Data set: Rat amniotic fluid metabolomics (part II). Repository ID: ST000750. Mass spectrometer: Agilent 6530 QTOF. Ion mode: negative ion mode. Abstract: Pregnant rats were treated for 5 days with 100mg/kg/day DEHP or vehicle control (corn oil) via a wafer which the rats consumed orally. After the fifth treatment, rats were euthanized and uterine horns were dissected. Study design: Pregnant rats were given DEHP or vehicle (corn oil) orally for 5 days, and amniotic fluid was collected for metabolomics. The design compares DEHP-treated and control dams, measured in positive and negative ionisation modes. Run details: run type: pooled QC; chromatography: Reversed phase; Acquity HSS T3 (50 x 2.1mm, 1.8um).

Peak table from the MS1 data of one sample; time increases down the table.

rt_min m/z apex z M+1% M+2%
0.11 235.926 1.7e3 - - -
0.26 178.976 1.8e3 - - -
0.41 190.927 2.2e3 - - -
0.43 232.917 1.3e3 - - -
0.45 257.818 2.1e3 - - -
0.46 164.836 3.4e3 - - -
0.46 255.822 2.5e3 - - -
0.46 207.836 1.8e3 - - -
0.46 205.839 1.8e3 - - -
0.46 265.854 1.1e3 - - -
0.47 288.936 4.3e3 1 26 -
0.47 215.868 1.6e3 - - -
0.47 104.960 1.1e3 - - -
0.48 324.939 3.4e3 - - -
0.48 323.942 3.1e3 - - -
0.48 402.916 2.5e3 - - -
0.48 458.907 2.1e3 1 46 -
0.48 252.902 1.9e3 - - -
0.48 360.941 1.8e3 - - -
0.48 254.899 1.6e3 - - -
0.48 504.903 1.6e3 - - -
0.48 330.920 1.4e3 - - -
0.48 526.885 1.4e3 - - -
0.48 219.850 1.3e3 - - -
0.48 217.866 1.0e3 - - -
0.48 444.898 9.4e2 - - -
0.49 500.918 5.3e3 - - -
0.49 246.960 4.0e3 - - -
0.49 454.927 3.9e3 - - -
0.49 501.921 3.7e3 - - -
0.49 376.911 3.5e3 - - -
0.49 244.964 2.6e3 - - -
0.49 276.955 2.4e3 - - -
0.49 456.926 2.3e3 - - -
0.49 426.931 2.2e3 - - -
0.49 455.928 2.1e3 - - -
0.49 472.921 2.1e3 - - -
0.49 540.912 1.8e3 - - -
0.49 115.991 1.6e3 - - -
0.49 247.962 1.2e3 - - -
0.49 225.898 1.1e3 - - -
0.50 170.868 4.5e3 - - -
0.50 487.037 4.1e3 - - -
0.50 216.937 3.7e3 - - -
0.50 116.987 1.6e3 - - -
0.50 313.050 2.7e3 - - -
0.50 478.921 2.6e3 - - -
0.50 284.925 2.5e3 - - -
0.50 245.062 2.3e3 - - -
0.50 614.899 1.6e3 - - -
0.51 563.141 4.6e3 1 37 -
0.51 631.128 3.0e3 - - -
0.51 669.005 2.5e3 - - -
0.51 601.017 2.3e3 - - -
0.51 378.916 1.8e3 - - -
0.51 556.874 9.5e2 - - -
0.52 857.085 4.7e3 - - -
0.52 585.135 4.6e3 - - -
0.52 653.123 4.1e3 - - -
0.52 674.981 3.9e3 - - -
0.52 636.982 3.8e3 - - -
0.52 403.032 3.6e3 - - -
0.52 758.983 2.3e3 - - -
0.52 650.867 1.4e3 - - -
0.53 517.148 4.8e3 - - -
0.53 332.921 4.4e3 - - -
0.53 606.993 3.8e3 - - -
0.53 335.044 3.7e3 - - -
0.53 522.915 3.0e3 - - -
0.53 264.934 3.0e3 - - -
0.53 267.057 3.0e3 - - -
0.53 501.006 2.4e3 - - -
0.55 359.179 5.0e3 - - -
0.55 172.941 4.5e3 - - -
0.55 352.911 4.0e3 - - -
0.55 496.156 2.2e3 - - -
0.55 162.912 4.5e3 - - -
0.55 474.761 4.3e3 - - -
0.55 542.750 3.7e3 - - -
0.55 375.139 3.3e3 - - -
0.56 212.839 4.8e3 - - -
0.56 272.795 4.5e3 - - -
0.56 328.756 4.3e3 - - -
0.56 570.620 4.2e3 - - -
0.56 394.747 4.0e3 - - -
0.56 131.081 3.4e3 - - -
0.56 512.662 3.3e3 - - -
0.56 396.744 3.3e3 - - -
0.56 510.665 3.1e3 - - -
0.56 324.762 3.0e3 - - -
0.56 560.591 2.7e3 - - -
0.56 804.452 2.5e3 - - -
0.56 562.590 2.3e3 - - -
0.56 191.994 2.3e3 - - -
0.56 386.715 2.1e3 - - -
0.56 640.605 2.1e3 - - -
0.56 514.659 2.1e3 - - -
0.56 558.596 2.1e3 - - -
0.56 450.709 2.0e3 - - -
0.56 384.718 1.9e3 - - -
0.56 442.677 1.9e3 - - -
0.59 212.020 1.9e3 - - -
0.60 902.533 1.6e3 - - -
0.60 956.978 9.9e2 - - -
0.60 846.542 1.4e3 - - -
0.63 283.952 5.1e3 - - -
0.63 517.786 4.6e3 - - -
0.63 515.789 4.6e3 - - -
0.63 339.915 4.4e3 - - -
0.63 281.956 4.1e3 - - -
0.63 308.913 4.1e3 - - -
0.63 957.967 3.3e3 1 29 -
0.63 164.836 2.9e3 - - -
0.63 181.967 2.8e3 - - -
0.63 631.704 2.6e3 - - -
0.63 477.145 2.5e3 - - -
0.63 513.795 2.2e3 - - -
0.63 867.525 2.1e3 - - -
0.63 421.854 2.0e3 - - -
0.63 423.852 1.9e3 - - -
0.63 226.817 1.5e3 - - -
0.63 479.810 1.2e3 - - -
0.65 114.056 4.1e3 - - -
0.65 435.044 3.3e3 - - -
0.65 161.044 3.1e3 - - -
0.65 161.009 3.1e3 - - -
0.65 437.039 2.1e3 - - -
0.65 59.015 1.8e3 - - -
0.65 424.014 1.2e3 - - -
0.65 365.121 5.2e3 - - -
0.65 231.051 4.7e3 - - -
0.65 188.104 4.2e3 - - -
0.65 162.977 4.0e3 - - -
0.65 447.135 3.8e3 - - -
0.65 425.082 3.5e3 - - -
0.65 132.033 3.3e3 - - -
0.65 329.109 2.8e3 - - -
0.65 98.950 2.7e3 - - -
0.65 103.005 2.7e3 - - -
0.65 632.206 2.6e3 - - -
0.65 154.062 2.6e3 - - -
0.65 541.138 2.4e3 - - -
0.65 260.071 2.3e3 - - -
0.65 673.231 2.3e3 - - -
0.65 176.995 2.3e3 - - -
0.65 177.040 2.1e3 - - -
0.65 210.075 1.9e3 - - -
0.65 599.096 1.7e3 - - -
0.65 256.981 1.7e3 - - -
0.65 690.165 1.6e3 - - -
0.65 71.015 1.6e3 - - -
0.65 292.073 1.5e3 - - -
0.65 204.083 1.3e3 - - -
0.65 332.063 1.3e3 - - -
0.65 246.967 9.9e2 - - -
0.66 267.071 2.8e3 - - -
0.66 134.893 2.6e3 - - -
0.66 731.187 1.3e3 - - -
0.67 116.035 5.1e3 - - -
0.67 327.919 4.9e3 - - -
0.67 142.994 4.4e3 - - -
0.67 170.000 3.4e3 - - -
0.67 387.877 3.3e3 - - -
0.67 68.052 2.9e3 - - -
0.67 122.986 2.7e3 - - -
0.67 128.037 1.9e3 - - -
0.67 956.975 1.8e3 - - -
0.67 445.836 1.8e3 - - -
0.67 124.991 1.7e3 - - -
0.67 220.936 1.5e3 - - -
0.67 282.780 1.5e3 - - -
0.67 158.044 1.4e3 - - -
0.68 260.884 2.8e3 - - -
0.68 320.841 1.6e3 - - -
0.68 284.914 1.5e3 - - -
0.68 57.036 1.0e3 - - -
0.70 404.026 4.9e3 - - -
0.70 564.910 4.7e3 1 25 86
0.70 212.999 4.5e3 - - -
0.70 193.815 4.2e3 - - -
0.70 349.040 3.2e3 - - -
0.70 442.981 3.1e3 - - -
0.70 446.834 3.1e3 - - -
0.70 464.965 3.0e3 - - -
0.70 408.859 3.0e3 - - -
0.70 444.836 2.9e3 - - -
0.70 317.882 2.5e3 - - -
0.70 426.011 2.5e3 - - -
0.70 410.856 2.5e3 - - -
0.70 447.994 2.4e3 - - -
0.70 344.890 2.3e3 - - -
0.70 526.774 2.2e3 - - -
0.70 466.819 2.2e3 - - -
0.70 264.951 2.0e3 - - -
0.70 588.890 2.0e3 - - -
0.70 411.017 1.9e3 - - -
0.70 742.942 1.9e3 - - -
0.70 197.020 1.8e3 - - -
0.70 371.019 1.6e3 - - -
0.70 524.776 1.5e3 - - -
